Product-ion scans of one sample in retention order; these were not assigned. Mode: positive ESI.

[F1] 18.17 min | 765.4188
strong (>30%): 373.1998 391.2100 747.4150 748.4131
medium (5-30%): 95.0870 257.1174 297.1825 313.1714 357.2076 358.2107 374.2047 375.2168 729.4034 749.4259

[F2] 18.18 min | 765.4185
strong (>30%): 373.2017 391.2146 747.4153 748.4164
medium (5-30%): 205.0866 297.1805 299.1325 313.1794 314.1829 357.2113 374.2056 375.2140 392.2123 749.4125

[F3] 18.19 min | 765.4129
strong (>30%): 373.2016 391.2112 747.4142 748.4131
medium (5-30%): 95.0871 205.0863 297.1871 313.1803 331.1900 357.2053 374.2108 375.2141 392.2206 749.4008

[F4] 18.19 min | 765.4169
strong (>30%): 373.2000 391.2146 747.4183 748.4127
medium (5-30%): 95.0835 297.1888 299.1311 313.1788 331.1850 355.1887 357.2056 374.2092 392.2111 749.4285

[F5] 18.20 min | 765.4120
strong (>30%): 373.2033 391.2146 747.4114 748.4243
medium (5-30%): 295.1804 297.1862 299.1281 313.1826 331.2005 357.2064 374.2014 375.2178 747.6025 749.4119

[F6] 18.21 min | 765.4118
strong (>30%): 373.2007 747.4091 748.4177
medium (5-30%): 95.0863 257.1173 297.1854 299.1322 313.1793 355.1918 357.2086 374.2073 375.2205 391.2128 749.4113

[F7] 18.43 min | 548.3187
strong (>30%): 95.0871 247.0947
medium (5-30%): 67.0525 96.0903 203.1025 205.0871 206.0894 248.1122 295.1664 299.1292 300.1253 313.1716 337.1761 355.1825

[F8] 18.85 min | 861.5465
strong (>30%): 315.1942 413.2694 431.2831 432.2778
medium (5-30%): 123.1028 191.0657 205.0882 206.0888 271.2112 297.1862 316.1964 414.2734 415.2899 433.2726

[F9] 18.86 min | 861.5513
strong (>30%): 315.1944 413.2687 431.2765
medium (5-30%): 191.0680 205.0884 259.1252 297.1824 316.1940 317.1956 414.2732 414.3374 431.4285 432.2895 433.2805

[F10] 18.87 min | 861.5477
strong (>30%): 315.1969 413.2692 414.2772 431.2828
medium (5-30%): 95.0802 205.0846 206.1206 297.1873 298.1776 316.2000 317.1995 431.3884 432.2902 433.2832

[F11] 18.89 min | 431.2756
strong (>30%): 205.0824 227.1427 297.1873
medium (5-30%): 99.0814 191.0717 215.1059 229.1216 241.1241 243.1415 255.1346 255.1715 269.1868 298.1983 315.1999

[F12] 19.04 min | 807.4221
strong (>30%): 357.2086 373.2048 789.4214 790.4363
medium (5-30%): 247.0960 297.1918 313.1801 339.1953 355.1875 374.2131 391.2152 399.2205 771.4003 791.4359

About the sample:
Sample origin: Eremophila glabra
MS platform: micrOTOF-Q II
Sample: setting: eremean; phylogenetic clade: h14; material: leaf extract
Title: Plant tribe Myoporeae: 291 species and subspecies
